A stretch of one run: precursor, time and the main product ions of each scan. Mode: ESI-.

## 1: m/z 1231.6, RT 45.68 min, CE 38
strong (>30%): 1163.6 1185.5

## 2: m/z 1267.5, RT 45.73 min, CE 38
strong (>30%): 834.2 1223.2 1237.5 1248.9
medium (5-30%): 871.3 931.1 1198.9 1205.9 1233.8 1249.8

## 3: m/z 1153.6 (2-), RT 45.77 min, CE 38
strong (>30%): 1100.8 1122.9 1129.8 1135.6 1136.4
medium (5-30%): 1078.8 1085.7 1138.6 1139.3 1144.5

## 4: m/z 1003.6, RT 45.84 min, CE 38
strong (>30%): 823.0 823.6 841.6
medium (5-30%): 643.5 661.5 824.5 840.7 842.6 981.5 985.5

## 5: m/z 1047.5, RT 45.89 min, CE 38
strong (>30%): 986.4 1001.5
medium (5-30%): 978.7 987.4 1002.4 1009.8 1016.7 1024.0 1028.9 1029.9

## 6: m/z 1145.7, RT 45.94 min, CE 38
strong (>30%): 965.5 966.7 983.6 984.5 1057.6 1113.9 1115.1 1126.8 1130.0 1131.6

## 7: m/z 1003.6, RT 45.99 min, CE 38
strong (>30%): 822.7 823.5 824.5 841.5
medium (5-30%): 643.5 661.4 679.4 840.5 842.6 991.1

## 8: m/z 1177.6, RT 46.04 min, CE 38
strong (>30%): 1001.5 1159.6 1160.6
medium (5-30%): 767.3 997.5 1002.5 1015.7 1016.6 1158.8 1164.0

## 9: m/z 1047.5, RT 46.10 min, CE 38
strong (>30%): 986.3 987.4 1001.0 1001.6
medium (5-30%): 1011.2 1014.0 1015.5 1026.9 1028.5 1029.6

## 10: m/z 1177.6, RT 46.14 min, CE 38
strong (>30%): 1001.5 1159.6 1160.6
medium (5-30%): 767.3 839.6 997.6 1002.5 1015.5 1016.6 1043.5

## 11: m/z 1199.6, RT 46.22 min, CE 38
strong (>30%): 1163.5

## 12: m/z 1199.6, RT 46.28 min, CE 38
strong (>30%): 1163.5

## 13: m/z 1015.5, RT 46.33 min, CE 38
strong (>30%): 839.5 997.5 998.5 999.9 1003.3
medium (5-30%): 838.8 895.5 986.0 996.5 1001.1

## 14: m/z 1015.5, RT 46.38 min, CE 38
strong (>30%): 839.5 853.5 997.5 999.8 1003.2
medium (5-30%): 854.5 895.4 955.9 970.4 998.6

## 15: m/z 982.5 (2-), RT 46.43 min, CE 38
strong (>30%): 716.4 717.4 973.4 1229.7 1230.7
medium (5-30%): 796.2 961.0 964.4 965.4 1231.9

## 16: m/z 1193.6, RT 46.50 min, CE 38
strong (>30%): 1001.5 1016.6 1043.5 1057.5 1174.6 1175.6 1180.6
medium (5-30%): 1019.0 1024.8 1148.8

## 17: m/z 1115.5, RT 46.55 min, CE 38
strong (>30%): 1021.7 1069.2 1096.9 1097.6 1103.6 1106.3
medium (5-30%): 1098.5 1100.1 1100.9 1102.6

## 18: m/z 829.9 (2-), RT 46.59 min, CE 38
strong (>30%): 814.8 820.7
medium (5-30%): 751.9 799.8 805.6 808.7 811.6 815.7 821.4 1143.6

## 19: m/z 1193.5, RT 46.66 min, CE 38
strong (>30%): 1001.5 1016.5 1017.5 1043.6 1057.7 1174.8 1175.6 1180.4
medium (5-30%): 1130.3 1181.0

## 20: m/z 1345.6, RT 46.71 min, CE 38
strong (>30%): 1258.9 1270.0 1324.3 1325.5 1327.3
medium (5-30%): 763.4 1246.9 1281.5 1306.5 1313.7

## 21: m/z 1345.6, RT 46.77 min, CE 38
strong (>30%): 554.5 1013.5 1103.0 1253.1 1261.1 1285.8 1299.6 1301.5 1322.7 1331.6

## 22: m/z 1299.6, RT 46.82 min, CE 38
strong (>30%): 1237.6 1241.5 1261.6 1263.6 1268.2 1270.7 1272.9 1277.0 1281.8 1287.2

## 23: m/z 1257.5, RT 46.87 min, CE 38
strong (>30%): 1220.9 1221.6
medium (5-30%): 1163.4 1199.5 1245.9
weak (<5%): 1235.7 1239.6

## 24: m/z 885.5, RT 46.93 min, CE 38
strong (>30%): 839.4 875.4
medium (5-30%): 841.5 845.1 854.7 862.7 866.4 867.4 870.1 876.1

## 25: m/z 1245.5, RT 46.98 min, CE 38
strong (>30%): 1185.2 1186.3 1207.3 1209.4 1223.5 1226.7 1227.6 1229.0
medium (5-30%): 1073.8 1199.5

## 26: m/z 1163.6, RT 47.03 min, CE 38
strong (>30%): 983.5 1001.5
medium (5-30%): 821.5 839.5 984.6 1002.6
weak (<5%): 803.5

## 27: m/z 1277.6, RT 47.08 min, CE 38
strong (>30%): 1160.1 1164.1 1203.9 1253.6 1257.4
medium (5-30%): 935.5 984.8 1163.3 1215.5 1239.6

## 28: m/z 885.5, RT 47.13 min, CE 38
strong (>30%): 839.6 867.5 875.5
medium (5-30%): 692.7 826.5 838.8 854.1 866.5 872.5 876.1

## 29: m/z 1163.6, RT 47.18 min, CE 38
strong (>30%): 983.5 1001.5
medium (5-30%): 821.5 839.5 984.5 1002.5
weak (<5%): 803.4

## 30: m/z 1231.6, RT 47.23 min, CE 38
strong (>30%): 1163.7 1185.5
medium (5-30%): 1163.1

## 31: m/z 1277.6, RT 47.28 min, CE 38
strong (>30%): 1174.7 1239.9 1246.9 1262.3 1265.4
medium (5-30%): 953.6 1076.7 1165.7 1241.4 1259.6

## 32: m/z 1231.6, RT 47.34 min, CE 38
strong (>30%): 1163.5 1185.5

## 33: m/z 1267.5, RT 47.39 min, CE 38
strong (>30%): 1087.2 1213.0 1221.7 1234.5 1244.5 1245.1 1246.2 1248.5 1249.4 1252.9

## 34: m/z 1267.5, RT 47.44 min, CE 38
strong (>30%): 1053.6 1145.5 1199.6 1207.4 1221.5 1231.2 1248.9 1249.9 1253.5 1255.5

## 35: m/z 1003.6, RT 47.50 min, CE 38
strong (>30%): 822.6 823.5 824.6 841.5
medium (5-30%): 643.5 661.2 679.5 680.4 840.3 842.6

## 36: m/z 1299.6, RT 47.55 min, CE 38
strong (>30%): 1018.0 1272.0 1281.0
medium (5-30%): 750.4 1115.8 1192.1 1212.7 1254.8 1277.9 1281.7

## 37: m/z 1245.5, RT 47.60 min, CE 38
strong (>30%): 910.2 1053.7 1185.5 1199.6 1207.4 1209.5 1225.7 1226.7 1227.7
medium (5-30%): 1095.4

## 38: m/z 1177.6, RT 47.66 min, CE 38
strong (>30%): 1001.5 1015.6 1159.5 1160.5
medium (5-30%): 821.4 839.5 997.6 1002.6 1016.6 1071.4

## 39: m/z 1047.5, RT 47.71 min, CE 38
strong (>30%): 854.6 1001.5
medium (5-30%): 853.4 855.6 896.6 910.5 986.4 987.4 1028.6 1029.7

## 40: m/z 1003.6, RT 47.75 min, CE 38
strong (>30%): 822.6 823.5 824.6 841.6
medium (5-30%): 661.5 662.5 679.7 840.6 842.6 985.6

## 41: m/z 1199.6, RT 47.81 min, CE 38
strong (>30%): 1163.5

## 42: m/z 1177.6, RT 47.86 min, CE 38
strong (>30%): 1001.5 1015.5 1159.6 1160.5
medium (5-30%): 839.4 997.6 1002.6 1016.5 1071.4 1158.9

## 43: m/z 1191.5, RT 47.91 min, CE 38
strong (>30%): 1001.5 1016.6 1043.5 1174.7 1175.6
medium (5-30%): 1015.7 1017.7 1057.7 1180.5 1181.3

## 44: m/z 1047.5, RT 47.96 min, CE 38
strong (>30%): 854.6 1001.5
medium (5-30%): 855.6 896.6 910.5 986.5 1018.2 1019.1 1028.6 1029.8

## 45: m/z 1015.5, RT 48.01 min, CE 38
strong (>30%): 839.3 853.5 994.7 997.7 999.8 1003.3
medium (5-30%): 840.3 854.5 972.6 998.6

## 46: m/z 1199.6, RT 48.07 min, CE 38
strong (>30%): 1163.6

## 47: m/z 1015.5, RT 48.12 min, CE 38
strong (>30%): 835.4 839.5 853.6 997.3 998.3 999.9 1003.3
medium (5-30%): 854.7 994.2 1004.1

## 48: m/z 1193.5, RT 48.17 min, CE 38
strong (>30%): 1001.5 1016.5 1017.6 1043.4 1174.6 1175.5 1180.9
medium (5-30%): 1015.4 1057.5 1180.2

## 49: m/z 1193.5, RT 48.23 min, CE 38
strong (>30%): 1001.5 1016.6 1017.6 1043.5 1174.6 1175.5 1180.6
medium (5-30%): 1015.7 1057.6 1130.4

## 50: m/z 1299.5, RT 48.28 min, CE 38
strong (>30%): 1217.8 1231.6 1251.5 1261.5 1269.9 1278.0 1281.2 1284.1 1284.9 1287.2

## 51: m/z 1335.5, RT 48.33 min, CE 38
strong (>30%): 1105.1 1154.0 1155.4 1199.6 1212.6 1246.9 1249.0 1305.1 1311.7

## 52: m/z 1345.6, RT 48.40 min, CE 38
strong (>30%): 1175.0 1242.0 1285.3 1300.6 1307.5 1312.3 1315.3 1318.0 1319.1 1326.8

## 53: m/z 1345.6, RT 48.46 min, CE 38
strong (>30%): 882.6 966.5 997.5 1060.9 1288.3 1294.7 1313.2 1327.2 1327.9 1329.4

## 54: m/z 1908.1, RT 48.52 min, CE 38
strong (>30%): 1347.3 1706.3 1727.0 1776.2 1876.4 1877.4 1889.0 1889.9

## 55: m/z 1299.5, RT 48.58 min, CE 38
strong (>30%): 671.4 1178.9 1244.4 1260.9 1263.6 1269.2 1279.7 1281.2

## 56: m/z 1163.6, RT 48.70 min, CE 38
strong (>30%): 983.5 1001.5
medium (5-30%): 821.5 839.5 984.5 1002.5
weak (<5%): 803.4 822.5

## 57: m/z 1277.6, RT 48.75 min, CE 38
strong (>30%): 1096.7 1163.6 1239.5 1241.4 1246.5 1257.4 1258.8 1261.1 1262.0 1263.2

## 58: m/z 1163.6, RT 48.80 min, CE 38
strong (>30%): 983.5 1001.5
medium (5-30%): 821.5 839.5 984.6 1002.6
weak (<5%): 803.5 822.5

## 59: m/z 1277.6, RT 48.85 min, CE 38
strong (>30%): 1096.6 1115.8 1149.1 1159.7 1192.6 1208.9 1255.0 1256.6 1259.5 1262.2

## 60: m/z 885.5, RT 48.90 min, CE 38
strong (>30%): 839.4 875.6
medium (5-30%): 748.7 841.6 845.2 850.6 852.2 864.5 866.7 867.7

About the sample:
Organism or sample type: Homo sapiens
MS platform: Thermo LTQ XL
Genotype: wild type
Method: reversed phase C18, LC-MS/MS, Thermo LTQ XL
Material: LAT1-4F2hc complex purified from HEK cells
Treatment: untreated
This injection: chromatography: Reversed phase; Thermo Acclaim PepMap 100 C18 (150 x 0.007 mm, 3um, 100A)
Dataset: LAT1-4F2hc Lipidomics
Accession: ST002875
